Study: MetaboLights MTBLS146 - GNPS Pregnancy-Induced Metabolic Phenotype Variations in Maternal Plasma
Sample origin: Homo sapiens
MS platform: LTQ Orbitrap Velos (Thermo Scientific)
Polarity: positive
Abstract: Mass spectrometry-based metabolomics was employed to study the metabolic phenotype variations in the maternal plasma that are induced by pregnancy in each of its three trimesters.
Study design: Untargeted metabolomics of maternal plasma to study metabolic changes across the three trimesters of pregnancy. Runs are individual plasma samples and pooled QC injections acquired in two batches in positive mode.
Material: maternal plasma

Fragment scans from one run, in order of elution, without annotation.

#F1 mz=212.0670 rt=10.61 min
- 149.1629, 11
- 168.0154, 62
- 169.1037, 27
- 180.1156, 13
- 181.1369, 30
- 183.0828, 12
- 184.0956, 23
- 193.1569, 22
- 194.1157, 100
- 197.1237, 15

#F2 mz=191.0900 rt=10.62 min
- 130.1024, 40
- 131.0745, 87
- 172.0840, 20
- 173.0677, 100

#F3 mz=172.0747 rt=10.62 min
- 54.9942, 35
- 88.0804, 11
- 130.0714, 100
- 140.0583, 5
- 154.0979, 24
- 155.1703, 12

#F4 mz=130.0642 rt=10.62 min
- 56.1036, 8
- 84.0704, 100
- 85.2049, 24
- 87.1112, 24
- 99.1412, 5
- 102.0330, 11
- 113.2243, 27

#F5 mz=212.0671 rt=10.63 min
- 166.0316, 20
- 168.1108, 29
- 175.2017, 12
- 180.1482, 11
- 181.2000, 20
- 183.1029, 14
- 184.1502, 16
- 185.1619, 14
- 193.1443, 19
- 194.0692, 100

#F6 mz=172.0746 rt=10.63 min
- 55.0168, 35
- 89.1120, 5
- 130.0772, 100
- 154.0788, 19
- 155.0836, 11

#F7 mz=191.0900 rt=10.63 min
- 130.0988, 46
- 131.0889, 89
- 172.0975, 25
- 173.0769, 100

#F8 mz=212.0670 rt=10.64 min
- 168.0900, 39
- 169.1828, 21
- 170.0458, 13
- 180.1498, 22
- 183.1811, 16
- 184.1876, 14
- 184.9866, 13
- 193.1501, 22
- 194.1114, 100
- 195.1500, 13

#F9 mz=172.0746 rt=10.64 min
- 55.0059, 36
- 89.1139, 9
- 102.1173, 6
- 130.1193, 100
- 140.0607, 3
- 154.1878, 26
- 155.1417, 9

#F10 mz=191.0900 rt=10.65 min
- 130.1183, 44
- 131.0870, 85
- 172.0998, 21
- 173.0811, 100

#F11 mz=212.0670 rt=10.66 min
- 168.2133, 74
- 169.1033, 33
- 176.2293, 13
- 181.1063, 40
- 183.1772, 22
- 184.1482, 16
- 193.2256, 47
- 194.1720, 100
- 195.1217, 17
- 197.1713, 12

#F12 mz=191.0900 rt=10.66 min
- 130.0993, 48
- 131.0870, 84
- 172.1153, 27
- 173.1022, 100

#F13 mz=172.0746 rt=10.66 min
- 55.0431, 33
- 89.1179, 11
- 102.1339, 6
- 130.1202, 100
- 140.1373, 4
- 144.0946, 4
- 154.1216, 26
- 155.1542, 12

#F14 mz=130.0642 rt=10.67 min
- 57.9946, 4
- 74.0666, 30
- 84.0973, 100
- 87.0506, 16
- 91.0311, 6
- 99.1338, 15
- 112.0452, 22
- 112.9987, 16

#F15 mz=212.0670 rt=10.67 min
- 109.0676, 14
- 154.1405, 16
- 166.1987, 13
- 168.0852, 52
- 169.0922, 31
- 180.1010, 16
- 181.1186, 27
- 183.1510, 23
- 193.0844, 20
- 194.1164, 100

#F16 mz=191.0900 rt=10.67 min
- 130.1210, 48
- 131.1016, 89
- 172.1093, 26
- 173.1049, 100

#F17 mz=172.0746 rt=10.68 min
- 55.0434, 34
- 89.0734, 10
- 130.0773, 100
- 144.1538, 5
- 145.1353, 4
- 154.0465, 24
- 155.0561, 12

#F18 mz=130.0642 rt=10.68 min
- 86.1187, 88
- 87.1042, 51
- 98.9833, 9
- 102.1395, 33
- 111.9962, 89
- 113.0899, 100

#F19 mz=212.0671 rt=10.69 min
- 154.1566, 10
- 168.0829, 36
- 169.0490, 17
- 180.1028, 20
- 181.2086, 12
- 183.1496, 11
- 184.1852, 16
- 193.1747, 11
- 194.0617, 100
- 195.1517, 12

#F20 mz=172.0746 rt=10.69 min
- 55.0684, 36
- 130.0994, 100
- 131.0792, 5
- 140.1115, 6
- 144.1270, 3
- 145.1180, 4
- 154.1662, 20
- 155.1564, 11

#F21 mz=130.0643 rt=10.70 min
- 70.2997, 8
- 72.1647, 7
- 74.1443, 16
- 84.1244, 100
- 85.1395, 16
- 87.1716, 18
- 88.2201, 14
- 102.2562, 8
- 112.0281, 7
- 113.1955, 24

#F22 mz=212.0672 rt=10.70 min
- 168.0089, 66
- 169.0252, 28
- 175.1672, 14
- 180.1908, 26
- 182.1628, 19
- 184.1823, 23
- 186.2252, 13
- 193.2341, 23
- 194.0512, 100
- 195.1342, 22

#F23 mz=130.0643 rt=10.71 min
- 56.0673, 14
- 57.0553, 51
- 74.0376, 94
- 86.0805, 42
- 87.0487, 100
- 112.0588, 23

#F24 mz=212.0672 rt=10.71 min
- 127.0186, 15
- 166.1377, 16
- 168.1678, 49
- 169.1223, 15
- 181.1472, 15
- 183.1740, 15
- 184.0926, 23
- 193.1746, 29
- 194.1645, 100
- 195.1504, 16

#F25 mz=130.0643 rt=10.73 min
- 71.0596, 59
- 87.0437, 100
- 101.1078, 14
- 103.0853, 95
- 112.0188, 47
- 113.0498, 82

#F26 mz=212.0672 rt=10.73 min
- 149.1874, 18
- 168.0912, 54
- 169.1569, 12
- 180.0986, 14
- 183.1929, 19
- 184.2237, 26
- 193.1993, 13
- 194.1013, 100
- 195.1002, 27
- 197.1616, 15

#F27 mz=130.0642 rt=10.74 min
- 74.0519, 26
- 84.0582, 100
- 84.9952, 4
- 87.0628, 29
- 98.0901, 42
- 99.0464, 18
- 100.0959, 6

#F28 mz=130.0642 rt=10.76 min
- 57.0819, 9
- 73.0195, 8
- 86.9150, 100
- 88.1243, 58
- 91.0723, 13
- 95.0228, 6
- 112.1187, 58

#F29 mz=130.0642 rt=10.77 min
- 74.0072, 82
- 86.1159, 100
- 97.0542, 27
- 99.0168, 17
- 117.0829, 14

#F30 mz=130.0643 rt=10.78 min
- 58.0893, 6
- 84.0924, 100
- 87.0085, 31
- 97.1229, 4
- 101.0610, 3
- 112.1441, 12
- 113.1521, 11

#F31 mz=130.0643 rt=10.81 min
- 71.0250, 7
- 84.0857, 100
- 85.0845, 11
- 86.0199, 17
- 87.0510, 51
- 88.1189, 18
- 102.0914, 33
- 103.1182, 7
- 111.1237, 6
- 112.0029, 19

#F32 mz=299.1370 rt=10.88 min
- 226.1337, 12
- 239.1721, 17
- 240.1824, 20
- 254.1736, 15
- 255.2204, 17
- 257.1916, 17
- 271.2336, 100
- 281.2375, 12
- 282.1772, 16
- 284.1769, 26

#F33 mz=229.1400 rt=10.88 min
- 129.1023, 35
- 147.0891, 49
- 169.0304, 6
- 186.1754, 6
- 187.1531, 11
- 193.1654, 12
- 197.1211, 10
- 201.0940, 9
- 211.1510, 100
- 212.2045, 6

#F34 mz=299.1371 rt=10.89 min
- 226.1579, 11
- 239.1824, 16
- 240.1856, 21
- 254.2057, 16
- 255.2200, 15
- 257.2112, 16
- 271.2188, 100
- 272.1458, 14
- 282.2317, 15
- 284.2039, 25

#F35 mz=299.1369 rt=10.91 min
- 226.1399, 14
- 239.1872, 17
- 240.2028, 23
- 254.1756, 16
- 255.2149, 16
- 257.2007, 18
- 271.2094, 100
- 272.2153, 11
- 282.1910, 17
- 284.1953, 26

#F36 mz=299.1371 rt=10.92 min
- 239.1826, 17
- 240.1908, 20
- 254.1982, 15
- 255.2320, 16
- 257.2239, 17
- 271.2372, 100
- 272.2114, 12
- 281.2658, 12
- 282.2070, 18
- 284.2031, 26

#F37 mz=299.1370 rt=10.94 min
- 226.1942, 12
- 239.1873, 17
- 240.1872, 23
- 254.2068, 16
- 255.2343, 18
- 257.2166, 17
- 271.2332, 100
- 281.2543, 13
- 282.2005, 16
- 284.2165, 26

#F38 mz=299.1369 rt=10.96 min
- 226.1415, 12
- 239.1407, 17
- 240.1637, 21
- 254.1861, 15
- 255.1850, 16
- 257.1671, 16
- 271.1939, 100
- 281.2235, 12
- 282.1970, 16
- 284.1532, 28

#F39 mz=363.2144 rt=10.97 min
- 121.1120, 11
- 249.2423, 9
- 267.2558, 28
- 269.2702, 14
- 281.2679, 15
- 291.2371, 17
- 297.2727, 21
- 309.2769, 59
- 327.2909, 100
- 345.2758, 62

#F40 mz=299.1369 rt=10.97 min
- 226.1605, 12
- 239.2114, 19
- 240.1909, 20
- 254.2301, 15
- 255.2586, 19
- 257.2128, 19
- 271.2363, 100
- 281.2362, 14
- 282.2440, 17
- 284.2004, 29

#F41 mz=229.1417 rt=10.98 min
- 83.0999, 5
- 111.1222, 6
- 129.1038, 33
- 147.0567, 46
- 187.1042, 5
- 193.1876, 11
- 197.1611, 12
- 201.1867, 9
- 211.1356, 100
- 212.2048, 8

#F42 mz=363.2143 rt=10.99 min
- 121.1087, 11
- 251.1725, 10
- 267.2405, 30
- 269.2796, 17
- 281.2480, 15
- 291.2413, 17
- 297.2878, 21
- 309.2691, 65
- 327.2712, 100
- 345.2529, 62

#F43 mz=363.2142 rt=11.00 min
- 121.1221, 10
- 267.3040, 30
- 269.2708, 13
- 279.2986, 8
- 281.3040, 18
- 291.3071, 19
- 297.2877, 21
- 309.3368, 57
- 327.3253, 100
- 345.3538, 60

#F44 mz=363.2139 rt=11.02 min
- 121.1098, 11
- 251.2313, 9
- 267.2241, 29
- 269.2492, 13
- 281.3256, 17
- 291.2604, 16
- 297.2525, 22
- 309.2620, 57
- 327.2986, 100
- 345.3026, 62

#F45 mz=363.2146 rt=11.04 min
- 121.1175, 12
- 249.2288, 9
- 267.2535, 29
- 269.2686, 16
- 281.2701, 15
- 291.2807, 18
- 297.2844, 22
- 309.3020, 62
- 327.2836, 100
- 345.3193, 62

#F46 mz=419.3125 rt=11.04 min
- 127.1711, 40
- 149.0758, 17
- 266.2923, 7
- 275.1822, 100
- 293.2897, 42
- 387.3663, 9
- 391.3188, 13
- 401.3834, 31
- 402.2929, 11
- 410.3180, 5

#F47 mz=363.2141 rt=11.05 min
- 121.0845, 11
- 249.1757, 9
- 267.2273, 26
- 269.2331, 15
- 281.1967, 13
- 291.2243, 16
- 297.2351, 20
- 309.2432, 58
- 327.2446, 100
- 345.2793, 60

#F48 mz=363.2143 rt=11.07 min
- 121.1213, 10
- 249.2305, 10
- 267.2542, 26
- 269.2286, 15
- 281.2641, 16
- 291.2744, 18
- 297.2671, 22
- 309.3001, 61
- 327.2928, 100
- 345.2982, 61

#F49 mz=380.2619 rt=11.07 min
- 139.0102, 8
- 153.0289, 5
- 167.0170, 25
- 181.0087, 9
- 209.1089, 19
- 210.0616, 100
- 279.2122, 21
- 280.1974, 27
- 361.3181, 3
- 362.3086, 6

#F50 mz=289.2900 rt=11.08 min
- 88.1167, 28
- 89.1194, 3
- 106.1287, 100
- 107.1071, 11

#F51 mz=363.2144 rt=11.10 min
- 121.1472, 11
- 251.2219, 9
- 267.2647, 29
- 269.2636, 14
- 281.2721, 15
- 291.2822, 16
- 297.2949, 20
- 309.3236, 63
- 327.3143, 100
- 345.3176, 60

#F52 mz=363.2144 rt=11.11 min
- 121.1105, 11
- 241.2168, 9
- 267.2509, 29
- 269.2610, 15
- 281.2558, 17
- 291.2549, 16
- 297.2708, 20
- 309.2762, 59
- 327.3163, 100
- 345.3172, 56

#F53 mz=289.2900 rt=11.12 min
- 89.1017, 10
- 107.0931, 27
- 245.2946, 5
- 271.3369, 100

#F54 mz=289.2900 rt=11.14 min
- 88.1163, 40
- 102.1219, 16
- 106.1299, 100
- 107.1467, 13

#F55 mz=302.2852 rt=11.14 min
- 104.1212, 15
- 131.1429, 7
- 132.1350, 44
- 173.1711, 12
- 183.1799, 20
- 201.1812, 100
- 202.1709, 37
- 228.2776, 8
- 246.2882, 17
- 285.2632, 46

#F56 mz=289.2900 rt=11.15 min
- 88.1095, 21
- 102.0994, 10
- 106.1180, 60
- 107.1250, 8
- 244.3086, 6
- 270.3392, 100
- 271.3181, 39

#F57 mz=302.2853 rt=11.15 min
- 104.1069, 15
- 131.1163, 5
- 132.1235, 45
- 173.1454, 13
- 183.1608, 22
- 201.1685, 100
- 202.1521, 42
- 228.2398, 9
- 246.2734, 17
- 285.2322, 46

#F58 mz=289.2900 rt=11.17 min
- 89.1046, 23
- 107.1259, 100
- 189.1818, 6
- 201.1846, 4
- 272.7713, 3

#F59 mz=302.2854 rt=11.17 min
- 104.1428, 18
- 131.1248, 8
- 132.1225, 47
- 173.1444, 12
- 183.1645, 21
- 201.1660, 100
- 202.1514, 41
- 228.2253, 8
- 246.2831, 16
- 285.3029, 35

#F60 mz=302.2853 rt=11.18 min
- 104.0962, 22
- 131.1224, 16
- 132.0865, 67
- 173.1216, 10
- 183.1108, 20
- 201.1327, 100
- 202.1426, 43
- 228.2552, 9
- 246.2537, 16
- 285.2352, 26

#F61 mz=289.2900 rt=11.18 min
- 107.1475, 100
- 202.2227, 6

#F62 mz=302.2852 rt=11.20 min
- 104.0781, 25
- 131.1108, 19
- 132.0889, 76
- 158.1222, 11
- 173.1326, 12
- 183.1465, 21
- 201.1302, 100
- 202.1524, 43
- 246.2555, 17
- 285.2274, 24

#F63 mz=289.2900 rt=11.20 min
- 89.1052, 32
- 103.1332, 14
- 107.1432, 100
- 189.2104, 5
- 202.2135, 9
- 272.2084, 5

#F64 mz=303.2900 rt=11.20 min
- 132.1403, 100
- 133.1228, 11
- 150.1549, 7
- 158.1772, 14
- 173.1597, 9
- 176.1890, 11
- 183.2070, 18
- 201.1909, 74
- 202.1715, 47
- 246.3123, 13

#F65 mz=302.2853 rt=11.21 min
- 104.0754, 25
- 131.0972, 19
- 132.0922, 84
- 158.1723, 12
- 173.1362, 11
- 183.1413, 20
- 201.1534, 100
- 202.1509, 40
- 246.2572, 17
- 285.2609, 22

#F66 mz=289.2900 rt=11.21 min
- 88.1238, 100
- 271.3401, 97

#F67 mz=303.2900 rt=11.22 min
- 132.1702, 100
- 133.1487, 10
- 150.1778, 8
- 158.2031, 15
- 173.2012, 11
- 176.1775, 12
- 183.1982, 17
- 201.1796, 76
- 202.1848, 46
- 246.3043, 13

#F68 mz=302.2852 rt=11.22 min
- 104.0992, 30
- 131.1383, 21
- 132.1000, 90
- 158.1507, 12
- 173.1775, 13
- 183.1645, 21
- 201.1674, 100
- 202.1599, 43
- 246.2935, 18
- 285.2872, 20

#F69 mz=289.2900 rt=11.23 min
- 107.1318, 100
- 118.0576, 17
- 189.2355, 9
- 229.2725, 3
- 232.2310, 3
- 233.2908, 5
- 257.0255, 17

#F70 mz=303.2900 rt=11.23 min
- 104.1396, 36
- 131.1603, 26
- 132.1190, 100
- 133.1113, 10
- 158.1688, 15
- 176.1553, 11
- 183.1702, 17
- 201.1650, 72
- 202.1422, 45
- 246.2784, 13

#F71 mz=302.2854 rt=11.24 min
- 104.0678, 28
- 131.1204, 21
- 132.0809, 82
- 158.1293, 12
- 173.2252, 13
- 183.1070, 22
- 201.1309, 100
- 202.1250, 43
- 246.2595, 19
- 285.2560, 15

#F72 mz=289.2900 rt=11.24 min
- 188.1507, 42
- 189.2016, 100
- 203.2180, 38
- 229.2715, 33
- 233.2915, 44
- 243.2618, 84
- 253.2639, 53
- 257.1111, 100
- 272.2554, 75
- 286.3361, 52

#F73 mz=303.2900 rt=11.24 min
- 132.1611, 100
- 133.1331, 10
- 150.1764, 7
- 158.1993, 16
- 173.1810, 10
- 176.2130, 11
- 183.2378, 18
- 201.2143, 78
- 202.2046, 47
- 203.1876, 6

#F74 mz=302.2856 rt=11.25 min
- 104.1049, 31
- 131.1066, 20
- 132.1106, 88
- 158.1592, 13
- 173.1465, 13
- 183.1870, 20
- 201.1759, 100
- 202.1566, 44
- 246.2972, 15
- 285.2773, 17

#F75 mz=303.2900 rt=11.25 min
- 132.1503, 100
- 133.1349, 13
- 150.1685, 8
- 158.1848, 15
- 173.1835, 9
- 176.1947, 11
- 183.1927, 18
- 201.2110, 75
- 202.1884, 49
- 246.3042, 12

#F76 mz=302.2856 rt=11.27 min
- 103.1126, 11
- 104.1165, 29
- 131.1642, 20
- 132.1167, 88
- 158.1561, 11
- 183.1949, 27
- 201.1631, 100
- 202.1596, 45
- 246.3018, 15
- 285.2469, 13

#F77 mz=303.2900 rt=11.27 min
- 132.1515, 100
- 133.1496, 9
- 150.1800, 8
- 158.1809, 16
- 173.1833, 12
- 176.1884, 11
- 183.1826, 19
- 201.2165, 84
- 202.1713, 45
- 228.2609, 8

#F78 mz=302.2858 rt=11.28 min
- 103.1293, 12
- 104.1373, 29
- 131.1431, 21
- 132.1286, 91
- 158.1756, 13
- 173.2000, 13
- 183.1760, 22
- 201.1651, 100
- 202.1860, 45
- 246.3049, 19

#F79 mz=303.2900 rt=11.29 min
- 132.1493, 100
- 133.1291, 9
- 150.1746, 8
- 158.1878, 14
- 173.1896, 13
- 176.1838, 11
- 183.1866, 19
- 201.1920, 80
- 202.1830, 42
- 246.2863, 14

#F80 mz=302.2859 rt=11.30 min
- 103.1103, 13
- 104.1175, 32
- 131.1027, 25
- 132.1154, 95
- 158.1400, 16
- 173.1584, 14
- 183.1626, 20
- 201.1574, 100
- 202.1456, 42
- 246.2963, 15

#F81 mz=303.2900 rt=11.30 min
- 104.1371, 37
- 131.1703, 25
- 132.1463, 100
- 133.1173, 12
- 158.1927, 15
- 176.1740, 12
- 183.1607, 15
- 201.1590, 69
- 202.1624, 45
- 246.2719, 11

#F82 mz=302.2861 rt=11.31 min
- 103.0588, 13
- 104.1087, 35
- 131.0864, 25
- 132.1215, 97
- 158.1345, 15
- 173.1400, 12
- 183.1591, 24
- 201.1377, 100
- 202.1263, 43
- 246.2600, 17

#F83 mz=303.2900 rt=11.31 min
- 104.1341, 36
- 132.1441, 100
- 133.1103, 9
- 158.1766, 16
- 173.1758, 9
- 176.1906, 12
- 183.1653, 15
- 201.1857, 69
- 202.1562, 38
- 246.2817, 11

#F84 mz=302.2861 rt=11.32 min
- 103.1062, 13
- 104.0917, 34
- 131.1096, 27
- 132.1095, 100
- 158.1570, 17
- 173.1137, 13
- 183.1066, 21
- 201.1584, 96
- 202.1332, 44
- 246.2569, 18

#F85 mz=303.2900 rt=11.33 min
- 104.1401, 35
- 131.1570, 27
- 132.1411, 100
- 133.1024, 8
- 158.1776, 16
- 176.1728, 13
- 183.1379, 14
- 201.1547, 60
- 202.1568, 36
- 246.2828, 11

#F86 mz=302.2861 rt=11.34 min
- 103.1231, 15
- 104.1092, 36
- 131.1443, 29
- 132.1352, 100
- 173.1497, 11
- 176.1899, 12
- 183.1801, 20
- 201.1758, 88
- 202.1837, 39
- 246.2970, 14

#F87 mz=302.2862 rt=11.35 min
- 103.0873, 13
- 104.0879, 38
- 131.1345, 28
- 132.0796, 100
- 158.1465, 16
- 176.1585, 13
- 183.1033, 18
- 201.1429, 74
- 202.1329, 34
- 246.2418, 12

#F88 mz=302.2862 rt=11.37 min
- 103.1359, 14
- 104.1101, 38
- 131.1454, 26
- 132.1331, 100
- 158.2022, 17
- 173.1909, 11
- 176.1856, 13
- 183.1948, 16
- 201.1944, 78
- 202.1804, 34

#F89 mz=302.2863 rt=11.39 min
- 103.1406, 14
- 104.1173, 31
- 131.1591, 25
- 132.1254, 100
- 158.1561, 16
- 173.1644, 13
- 183.1486, 19
- 201.1871, 91
- 202.1917, 41
- 246.2713, 15

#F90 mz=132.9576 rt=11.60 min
- 87.0903, 8
- 88.9910, 93
- 89.9176, 3
- 91.1098, 5
- 101.0302, 100
- 105.0681, 29

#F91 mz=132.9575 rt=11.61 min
- 88.0925, 6
- 89.0034, 100
- 89.9728, 5
- 91.1150, 5
- 101.0485, 100

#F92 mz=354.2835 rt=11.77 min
- 103.1173, 100
- 175.1142, 85
- 336.6646, 6
- 337.3566, 22

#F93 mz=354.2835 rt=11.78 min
- 103.1002, 100
- 175.0901, 90
- 337.2182, 27

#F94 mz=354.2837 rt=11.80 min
- 103.0949, 100
- 175.1049, 83
- 337.2202, 29

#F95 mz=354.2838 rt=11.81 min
- 103.0816, 100
- 175.0966, 83
- 337.2957, 22

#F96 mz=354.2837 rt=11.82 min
- 103.0930, 100
- 175.1077, 85
- 337.3231, 21

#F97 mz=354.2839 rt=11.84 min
- 103.0892, 100
- 175.1315, 87
- 337.2131, 26

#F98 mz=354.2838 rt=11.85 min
- 103.0995, 100
- 175.0711, 87
- 337.3316, 20

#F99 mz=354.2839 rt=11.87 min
- 103.1191, 100
- 175.1004, 83
- 337.3402, 21

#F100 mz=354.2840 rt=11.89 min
- 103.0570, 100
- 175.0658, 83
- 337.2035, 25

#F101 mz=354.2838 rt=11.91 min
- 103.1014, 100
- 175.0782, 84
- 337.1707, 27

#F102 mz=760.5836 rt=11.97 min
- 478.4037, 41
- 479.3921, 14
- 496.3598, 100
- 497.3841, 32
- 504.3953, 70
- 505.3666, 22
- 522.3707, 21
- 523.3759, 7
- 577.5627, 25
- 578.5637, 13

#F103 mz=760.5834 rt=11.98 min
- 478.4100, 43
- 479.3878, 14
- 496.3765, 100
- 497.3660, 32
- 504.3871, 73
- 505.3467, 24
- 522.3870, 22
- 523.3489, 9
- 577.5803, 26
- 578.5530, 11

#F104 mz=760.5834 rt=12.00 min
- 478.3935, 40
- 479.3970, 11
- 496.3652, 100
- 497.3527, 32
- 504.3615, 68
- 505.3160, 23
- 522.3658, 22
- 523.3207, 7
- 577.5169, 24
- 578.5233, 9

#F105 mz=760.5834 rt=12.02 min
- 478.3795, 40
- 479.3644, 14
- 496.3642, 100
- 497.3645, 33
- 504.3799, 75
- 505.3441, 23
- 522.3883, 21
- 523.3549, 7
- 577.5654, 24
- 578.5707, 9

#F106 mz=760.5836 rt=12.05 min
- 478.3920, 35
- 479.4056, 10
- 496.3682, 100
- 497.3799, 28
- 504.3776, 64
- 505.3213, 26
- 522.3542, 21
- 523.3617, 7
- 577.5504, 23
- 578.5315, 11

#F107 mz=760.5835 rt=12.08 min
- 478.3696, 39
- 479.3721, 12
- 496.3771, 100
- 497.3698, 34
- 504.3297, 70
- 505.2526, 29
- 522.3712, 21
- 523.3441, 7
- 577.5554, 25
- 578.5516, 11

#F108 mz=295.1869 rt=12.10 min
- 183.0352, 59
- 232.8633, 100
- 237.2698, 8
- 238.2205, 6
- 251.0469, 10
- 262.2319, 6
- 263.2584, 34
- 265.1595, 14
- 267.2628, 8
- 277.2781, 44

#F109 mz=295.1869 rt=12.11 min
- 183.0565, 61
- 232.8900, 100
- 251.0334, 10
- 252.2736, 5
- 263.2642, 27
- 264.2308, 6
- 265.0996, 10
- 267.2854, 6
- 277.2411, 43
- 280.3118, 5

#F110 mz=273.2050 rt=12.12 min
- 111.0839, 4
- 129.0846, 6
- 143.0731, 76
- 161.0574, 100
- 215.1863, 3
- 227.1691, 4
- 228.2318, 5
- 229.1591, 5
- 241.2309, 17

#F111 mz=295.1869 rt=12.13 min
- 183.0981, 56
- 232.9241, 100
- 233.9502, 6
- 245.2981, 6
- 251.1036, 10
- 252.3052, 6
- 263.2250, 36
- 265.2115, 9
- 277.2865, 36
- 280.3113, 5

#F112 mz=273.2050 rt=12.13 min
- 111.1374, 3
- 129.0619, 8
- 143.1042, 74
- 161.0893, 100
- 228.2859, 4
- 230.1698, 3
- 241.1295, 18

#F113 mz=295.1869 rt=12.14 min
- 183.0494, 64
- 232.9365, 100
- 233.9809, 7
- 251.1686, 9
- 263.2051, 31
- 264.1375, 7
- 265.0903, 11
- 267.2877, 6
- 277.2835, 39
- 286.7601, 6

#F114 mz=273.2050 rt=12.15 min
- 111.0975, 3
- 129.1397, 5
- 143.0479, 66
- 161.0661, 100
- 229.2399, 4
- 230.2644, 3
- 241.1611, 16

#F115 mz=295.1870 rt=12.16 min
- 183.0567, 58
- 232.9484, 100
- 233.9971, 7
- 235.2037, 5
- 250.2614, 9
- 250.9241, 7
- 263.2265, 33
- 265.2141, 9
- 267.2154, 6
- 277.3151, 34

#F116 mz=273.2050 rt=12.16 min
- 129.0919, 6
- 143.0808, 75
- 161.0938, 100
- 228.2342, 4
- 230.2181, 4
- 241.2203, 13

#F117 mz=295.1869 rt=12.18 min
- 183.0828, 56
- 218.9845, 5
- 232.9068, 100
- 233.9237, 5
- 238.2955, 8
- 251.2082, 8
- 263.3105, 29
- 264.2685, 7
- 265.2512, 11
- 277.2681, 39

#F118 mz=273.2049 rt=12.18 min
- 111.0760, 3
- 129.1637, 6
- 143.1047, 72
- 161.1107, 100
- 216.1805, 3
- 228.2620, 5
- 229.2912, 4
- 230.2319, 5
- 241.2124, 21
